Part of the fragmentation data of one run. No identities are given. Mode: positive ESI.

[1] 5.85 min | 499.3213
86.0971: 3%, 97.0273: 4%, 104.1035: 14%, 119.0825: 3%, 124.9988: 10%, 184.0719: 100%, 185.0750: 10%, 195.0014: 2%,
263.2365: 3%, 337.2737: 7%, 338.2785: 5%, 339.2831: 3%, 415.3205: 3%, 459.2481: 6%, 478.3226: 3%, 496.3396: 5%,
497.3417: 3%, 499.3263: 4%

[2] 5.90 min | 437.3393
84.0768: 6%, 98.9818: 5%, 119.0840: 9%, 121.0980: 5%, 155.0007: 5%, 161.1335: 8%, 189.1654: 9%, 203.1437: 5%,
215.1791: 14%, 239.1821: 4%, 266.2849: 100%, 267.2896: 17%, 284.2928: 45%, 285.2858: 5%, 311.2603: 8%, 337.2021: 5%,
364.2570: 8%, 437.3419: 6%

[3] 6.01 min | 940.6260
104.1052: 26%, 146.9796: 1%, 184.0761: 2%, 339.2846: 1%, 485.2635: 60%, 486.2675: 19%, 487.2735: 3%, 504.3496: 1%,
522.3544: 5%, 523.3535: 1%, 544.3366: 100%, 545.3394: 25%, 546.3447: 6%

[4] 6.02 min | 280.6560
104.1045: 40%, 112.9916: 12%, 118.9218: 10%, 125.0005: 27%, 130.9994: 13%, 136.9277: 16%, 149.0141: 13%, 154.9402: 13%,
162.9457: 13%, 172.9508: 26%, 180.9572: 10%, 184.0734: 100%, 185.0767: 16%, 190.9606: 72%, 198.9669: 30%, 216.9803: 76%,
228.9783: 10%, 258.0423: 10%

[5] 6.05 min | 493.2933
95.0843: 5%, 97.0984: 6%, 104.1049: 14%, 109.0977: 7%, 135.1175: 14%, 149.1309: 5%, 155.0092: 50%, 165.0899: 13%,
184.0722: 100%, 189.1249: 7%, 202.0542: 22%, 219.0783: 8%, 247.0555: 5%, 339.2863: 18%, 340.2863: 8%, 448.2526: 6%,
455.3014: 5%, 493.2939: 7%

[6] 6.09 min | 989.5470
104.1080: 18%, 111.0443: 8%, 155.0749: 10%, 184.0725: 20%, 311.2534: 9%, 335.2507: 20%, 336.2582: 7%, 339.2882: 13%,
419.2738: 43%, 420.2829: 11%, 421.2907: 7%, 485.2663: 8%, 522.3541: 23%, 523.3690: 13%, 544.3281: 11%, 593.2621: 100%,
594.2711: 39%, 595.2607: 14%

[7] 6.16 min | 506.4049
104.1051: 84%, 105.1078: 4%, 132.1011: 21%, 133.1044: 1%, 184.0729: 11%, 186.9663: 1%, 190.9597: 1%, 327.2906: 2%,
337.1617: 1%, 451.2198: 1%, 463.4187: 1%, 503.3600: 2%, 506.4043: 100%

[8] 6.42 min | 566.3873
137.0956: 2%, 146.0584: 1%, 151.0762: 2%, 165.0907: 100%, 166.0932: 11%, 177.0903: 4%, 179.1063: 3%, 191.1065: 5%,
205.1216: 6%, 217.1222: 1%, 219.1396: 3%, 358.2901: 1%, 371.2922: 1%, 427.3562: 11%, 428.3654: 4%

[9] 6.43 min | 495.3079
95.0848: 2%, 98.9826: 39%, 104.1075: 4%, 121.0839: 2%, 123.1128: 4%, 125.0008: 2%, 149.1337: 2%, 155.0099: 100%,
156.0116: 2%, 156.1365: 3%, 165.0927: 6%, 173.0215: 9%, 184.0730: 13%, 185.0791: 3%, 203.1444: 2%, 229.0535: 4%,
335.2487: 2%, 433.2509: 2%

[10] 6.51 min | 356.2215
91.0552: 6%, 103.0524: 6%, 107.0860: 8%, 117.0675: 5%, 131.0479: 36%, 135.0432: 100%, 136.0459: 5%, 145.0637: 4%,
157.0665: 12%, 157.1036: 7%, 159.0783: 6%, 173.0636: 9%, 175.0787: 4%, 185.0580: 13%, 185.0963: 7%, 211.1047: 5%,
215.1050: 7%, 283.1283: 5%

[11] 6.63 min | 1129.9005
149.1322: 2%, 163.1474: 2%, 169.1222: 2%, 177.1630: 2%, 191.1791: 2%, 195.1385: 3%, 209.1534: 3%, 223.1680: 3%,
237.1842: 2%, 245.2260: 2%, 249.1846: 3%, 263.2007: 3%, 323.2737: 5%, 341.2834: 14%, 342.2868: 4%, 359.2940: 100%,
360.2975: 24%, 361.3011: 3%

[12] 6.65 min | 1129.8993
149.1317: 3%, 163.1478: 3%, 169.1218: 2%, 177.1638: 3%, 191.1788: 2%, 195.1377: 4%, 209.1531: 3%, 223.1693: 3%,
237.1851: 2%, 245.2271: 3%, 249.1848: 3%, 263.2003: 3%, 323.2729: 5%, 341.2836: 15%, 342.2867: 4%, 359.2941: 100%,
360.2976: 25%, 361.3012: 3%

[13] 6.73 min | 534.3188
104.1035: 7%, 137.1314: 4%, 147.0440: 6%, 161.0931: 4%, 184.0749: 23%, 240.0961: 5%, 260.1642: 4%, 297.1441: 4%,
451.2757: 6%, 487.2772: 4%, 506.3265: 4%, 516.3168: 8%, 531.3759: 5%, 532.3719: 6%, 534.3187: 100%

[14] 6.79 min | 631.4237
155.0697: 2%, 235.1010: 3%, 253.1131: 5%, 267.1205: 3%, 269.1089: 5%, 271.1207: 16%, 287.1179: 7%, 319.2225: 8%,
323.1909: 4%, 335.1554: 2%, 335.1888: 24%, 336.1885: 7%, 353.1256: 2%, 353.1994: 100%, 354.2013: 20%, 371.2113: 23%,
629.3101: 2%, 631.4223: 5%

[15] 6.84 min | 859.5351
159.1099: 2%, 207.0688: 1%, 211.0860: 2%, 357.2388: 1%, 534.6603: 1%, 547.2537: 1%, 859.5366: 100%

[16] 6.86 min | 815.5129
133.0846: 1%, 143.0698: 1%, 177.1142: 1%, 191.0041: 1%, 199.0991: 1%, 259.1391: 1%, 319.2238: 2%, 385.1836: 1%,
391.2436: 2%, 398.2806: 1%, 403.2029: 1%, 407.2173: 1%, 441.3412: 1%, 447.2473: 2%, 511.2859: 1%, 758.4770: 1%,
815.5115: 100%

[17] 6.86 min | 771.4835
133.0825: 2%, 137.0587: 2%, 347.1699: 2%, 353.1571: 2%, 353.1976: 3%, 375.2381: 2%, 391.2495: 3%, 397.2665: 3%,
401.2617: 3%, 415.2812: 4%, 430.3831: 3%, 443.2260: 3%, 561.6494: 2%, 622.0115: 3%, 623.4152: 2%, 624.3997: 2%,
715.5014: 2%, 771.4872: 100%

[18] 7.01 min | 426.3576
85.0272: 69%, 109.1036: 6%, 121.1007: 17%, 123.0432: 6%, 130.9987: 6%, 144.1011: 53%, 149.0981: 15%, 167.1418: 10%,
169.0182: 7%, 189.1629: 9%, 247.2361: 6%, 265.2489: 6%, 269.1729: 6%, 313.2720: 14%, 317.1807: 12%, 324.3254: 53%,
367.2879: 9%, 426.3594: 100%

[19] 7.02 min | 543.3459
104.1059: 67%, 105.1103: 4%, 119.0822: 4%, 146.9810: 19%, 184.0727: 11%, 193.1209: 5%, 211.1343: 4%, 216.9803: 6%,
240.1000: 4%, 334.9567: 6%, 341.3046: 26%, 477.2243: 7%, 487.2779: 100%, 488.2853: 6%, 506.2960: 4%, 506.3618: 14%,
507.3637: 6%, 541.3323: 6%

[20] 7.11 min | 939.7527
339.2197: 11%, 340.2241: 1%, 357.2308: 48%, 358.2329: 8%, 359.2348: 1%, 375.2413: 22%, 376.2444: 4%, 639.4858: 100%,
640.4897: 35%, 641.4921: 8%

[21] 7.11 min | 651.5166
323.2552: 12%, 324.2579: 2%, 337.1811: 2%, 351.2501: 100%, 352.2542: 20%, 353.2543: 2%, 355.1933: 4%

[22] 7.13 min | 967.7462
339.2219: 11%, 340.2203: 2%, 345.2368: 3%, 357.2311: 53%, 358.2356: 7%, 359.2342: 2%, 375.2426: 23%, 376.2427: 5%,
380.2431: 1%, 607.4734: 2%, 639.4860: 33%, 640.4902: 11%, 641.4888: 2%, 667.4805: 100%, 668.4058: 2%, 668.4848: 36%,
669.4863: 9%, 671.4808: 1%

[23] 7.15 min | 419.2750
109.0674: 3%, 109.0981: 3%, 121.0616: 2%, 125.0225: 4%, 137.0570: 18%, 142.9678: 2%, 155.0085: 4%, 163.0648: 2%,
165.0919: 2%, 177.0918: 8%, 199.1067: 3%, 317.2452: 7%, 321.2123: 5%, 339.2232: 21%, 354.1984: 2%, 357.2337: 8%,
358.2354: 3%, 419.2794: 100%

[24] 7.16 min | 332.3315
91.0521: 44%, 95.0777: 3%, 119.0789: 9%, 145.0999: 3%, 185.0958: 3%, 240.2340: 6%, 240.2688: 100%, 241.2733: 7%,
242.0729: 3%, 257.2272: 4%, 332.3310: 63%

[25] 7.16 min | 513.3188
98.9856: 8%, 145.1244: 4%, 150.0739: 6%, 155.0119: 12%, 163.0806: 4%, 173.0260: 5%, 187.0762: 5%, 189.1743: 4%,
267.2603: 4%, 339.2199: 7%, 341.3056: 100%, 342.3101: 31%, 357.2289: 4%, 511.2681: 4%, 513.3168: 4%

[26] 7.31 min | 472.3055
119.0842: 4%, 132.0439: 6%, 133.1006: 5%, 134.0594: 7%, 160.0413: 4%, 161.0940: 4%, 165.0872: 4%, 178.0490: 52%,
196.0597: 100%, 197.0641: 8%, 202.0490: 4%, 203.1411: 4%, 220.0592: 5%, 238.0690: 9%, 354.2480: 3%, 372.2500: 7%,
373.2591: 5%, 472.3045: 21%

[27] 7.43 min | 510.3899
86.0950: 10%, 98.9818: 3%, 104.1057: 54%, 105.1091: 4%, 124.9990: 26%, 155.0099: 3%, 181.0243: 12%, 184.0725: 100%,
185.0757: 3%, 187.1487: 2%, 219.1681: 2%, 240.1037: 5%, 241.0978: 4%, 333.2162: 3%, 372.2589: 2%, 446.2637: 3%,
508.3793: 7%, 510.3908: 21%

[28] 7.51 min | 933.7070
337.2053: 5%, 355.2153: 27%, 356.2190: 5%, 373.2259: 16%, 374.2298: 3%, 635.4547: 100%, 636.4575: 37%, 637.4606: 8%

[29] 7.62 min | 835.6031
159.1191: 2%, 184.0642: 2%, 321.2698: 4%, 371.1997: 2%, 373.2345: 41%, 374.2355: 9%, 479.2459: 2%, 483.3419: 2%,
484.2924: 2%, 484.3509: 34%, 485.2366: 2%, 485.3586: 100%, 486.3618: 28%, 487.3647: 5%, 488.3598: 2%, 832.4877: 2%,
833.4678: 2%, 833.5019: 2%

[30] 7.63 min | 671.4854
125.0215: 9%, 219.0197: 3%, 313.2166: 3%, 321.2048: 4%, 321.2409: 27%, 322.2440: 3%, 323.2455: 3%, 337.2008: 2%,
341.2021: 3%, 355.2067: 4%, 357.2060: 3%, 363.1662: 3%, 372.1889: 3%, 373.2322: 100%, 374.2411: 16%, 615.3318: 3%,
621.9974: 4%, 669.4208: 3%

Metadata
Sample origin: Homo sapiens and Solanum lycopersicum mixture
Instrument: maXis
Serum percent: 40
Material: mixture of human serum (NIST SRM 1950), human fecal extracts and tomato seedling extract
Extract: 70/30 methanol/water, SPE Oasis HLB
Project: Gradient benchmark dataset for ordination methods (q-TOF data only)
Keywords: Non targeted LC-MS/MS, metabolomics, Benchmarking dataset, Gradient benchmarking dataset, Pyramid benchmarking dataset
